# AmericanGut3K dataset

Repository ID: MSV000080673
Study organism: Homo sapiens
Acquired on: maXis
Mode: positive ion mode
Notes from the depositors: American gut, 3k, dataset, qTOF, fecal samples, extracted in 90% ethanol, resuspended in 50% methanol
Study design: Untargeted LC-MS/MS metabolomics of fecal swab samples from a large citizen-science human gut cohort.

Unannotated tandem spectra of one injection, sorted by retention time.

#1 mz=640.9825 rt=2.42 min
mass = 164.9996,212.9112,212.9765,227.9219,295.8488,419.0146,492.0819,562.7573,582.0206,602.0324
RelativeIntensity = 23,23,25,37,31,26,30,25,29,100

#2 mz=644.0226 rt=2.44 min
mass = 220.8084,230.9417,327.2263,546.5675,547.0353,582.0268,602.0116,603.0208,641.0089,641.5084
RelativeIntensity = 9,8,8,9,9,8,68,11,100,24

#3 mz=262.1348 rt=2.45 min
mass = 109.0976,191.0584,227.1198,235.0163,253.9047,255.8933
RelativeIntensity = 85,53,100,65,97,65

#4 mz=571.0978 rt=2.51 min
mass = 279.0919,293.0135,294.0147,301.0734,302.0750,303.0723
RelativeIntensity = 6,21,2,100,13,7

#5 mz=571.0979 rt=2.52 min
mass = 293.0146,294.0164,301.0728,302.0768,303.0693
RelativeIntensity = 19,3,100,13,4

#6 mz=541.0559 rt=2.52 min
mass = 156.0114,157.0141,158.0081,271.0316,272.0340,273.0285
RelativeIntensity = 44,4,3,100,13,8

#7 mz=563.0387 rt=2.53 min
mass = 156.0102,271.0323,272.0334,279.0910,293.0144,294.0190,295.0098,308.9791,326.9873,344.9993
RelativeIntensity = 10,25,4,12,100,10,11,6,5,5

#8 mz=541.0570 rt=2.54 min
mass = 156.0114,157.0131,158.0088,271.0318,272.0328,273.0290
RelativeIntensity = 42,2,3,100,13,8

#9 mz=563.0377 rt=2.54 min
mass = 156.0128,235.9796,271.0309,279.0883,293.0144,294.0163,295.0103,308.9758,326.9855,345.0027
RelativeIntensity = 7,3,18,7,100,14,9,4,7,4

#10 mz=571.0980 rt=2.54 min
mass = 271.0326,293.0120,295.0036,301.0108,301.0726,302.0758,303.0688
RelativeIntensity = 2,18,2,2,100,16,5

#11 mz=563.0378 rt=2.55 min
mass = 156.0166,271.0319,272.0399,293.0137,294.0144,295.0111,311.0251,345.0036,363.0082
RelativeIntensity = 2,12,2,100,23,13,4,3,4

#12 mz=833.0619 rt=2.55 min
mass = 156.0126,271.0396,293.0131,294.0137,295.0073,425.0190,563.0378,564.0382,565.0369,597.0291
RelativeIntensity = 2,4,100,15,4,4,19,2,4,3

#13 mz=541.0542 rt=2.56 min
mass = 108.0433,155.9651,156.0112,157.0166,271.0321,272.0326,273.0258,477.9857,486.7394,498.4384
RelativeIntensity = 3,3,38,6,100,14,7,2,2,2

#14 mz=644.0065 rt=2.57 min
mass = 373.9639,486.1476,543.8847,561.9041,569.0815,602.0277,622.0305,641.0004,641.5270,644.0076
RelativeIntensity = 12,10,10,11,9,21,11,24,28,100

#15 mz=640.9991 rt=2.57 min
mass = 297.9920,371.2505,414.3678,451.9853,510.9708,518.0010,555.5012,566.4014,602.0226,628.8682
RelativeIntensity = 77,66,77,75,64,66,89,100,73,64

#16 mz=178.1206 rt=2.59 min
mass = 91.0518,119.0506,121.0576,136.9481,153.9467,154.9325,172.9488,178.1216
RelativeIntensity = 12,5,5,4,7,4,5,100

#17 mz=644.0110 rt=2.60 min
mass = 163.1397,292.8186,292.9209,573.0118,602.0197,619.9807,641.0043,641.5065,642.0126,644.0092
RelativeIntensity = 7,8,7,8,30,9,26,16,15,100

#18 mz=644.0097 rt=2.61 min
mass = 387.9156,530.4384,538.0328,573.8632,592.7448,602.0230,639.9718,641.0024,641.4934,644.0117
RelativeIntensity = 8,5,6,6,5,15,11,18,4,100

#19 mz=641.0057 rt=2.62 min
mass = 119.9993,214.9140,229.9261,311.9128,518.0113,582.0148,594.8638,596.7713,602.0206,641.0046
RelativeIntensity = 10,11,11,10,11,14,17,10,53,100

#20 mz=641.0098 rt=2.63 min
mass = 182.9728,300.0726,343.8675,373.9640,389.8911,419.0522,557.9511,577.0056,602.0254,641.0077
RelativeIntensity = 13,12,14,11,10,14,10,15,15,100

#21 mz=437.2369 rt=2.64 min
mass = 172.9617,187.0091,274.8194,319.1637,321.0295,347.1846,410.8977,412.4469,424.4964,437.2343
RelativeIntensity = 8,7,7,7,6,6,6,7,6,100

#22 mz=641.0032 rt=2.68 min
mass = 217.0984,225.9615,313.9737,319.2808,476.0107,582.0109,601.8433,602.0285,603.0286,641.0040
RelativeIntensity = 7,7,9,7,8,7,9,37,9,100

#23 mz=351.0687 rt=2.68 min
mass = 127.0340,173.0945,180.8960,189.9783,205.0761,249.8327,339.6999,348.7277,349.1715,351.0705
RelativeIntensity = 9,100,8,8,8,8,9,12,10,90

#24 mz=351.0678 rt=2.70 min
mass = 151.0943,173.0942,245.0878,303.0454,309.9854,329.3687,335.1564,339.0023,349.0085,351.0681
RelativeIntensity = 9,45,9,9,9,11,11,10,13,100

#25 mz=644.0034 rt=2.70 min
mass = 518.0194,556.7388,579.0681,582.0285,602.0176,639.9725,640.9935,641.4852,642.0075,644.0128
RelativeIntensity = 9,8,15,11,25,11,27,10,19,100

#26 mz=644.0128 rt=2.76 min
mass = 168.9749,173.9745,272.8647,303.0134,447.9197,451.9159,559.9824,602.0276,641.0124,641.5112
RelativeIntensity = 30,35,21,29,24,24,27,100,59,23

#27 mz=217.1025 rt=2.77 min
mass = 93.0486,108.0404,125.0961,125.9626,132.9437,133.9230,140.0207,149.0214,170.9607,217.1044
RelativeIntensity = 5,8,7,8,7,6,5,17,9,100

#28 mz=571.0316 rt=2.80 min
mass = 156.0116,157.0150,158.0087,285.0206,286.0221,287.0173,288.0193
RelativeIntensity = 50,4,2,100,15,41,4

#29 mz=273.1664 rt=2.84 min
mass = 107.0898,108.9227,141.9407,193.0120,213.1916,228.9583,244.0676,250.9512,270.0349,273.1679
RelativeIntensity = 7,7,6,13,7,7,11,8,6,100

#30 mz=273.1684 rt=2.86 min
mass = 95.0523,110.0727,214.1513,232.0120,244.9954,247.0283,248.0886,271.0195,271.1516,273.1704
RelativeIntensity = 4,5,4,4,3,4,5,4,6,100
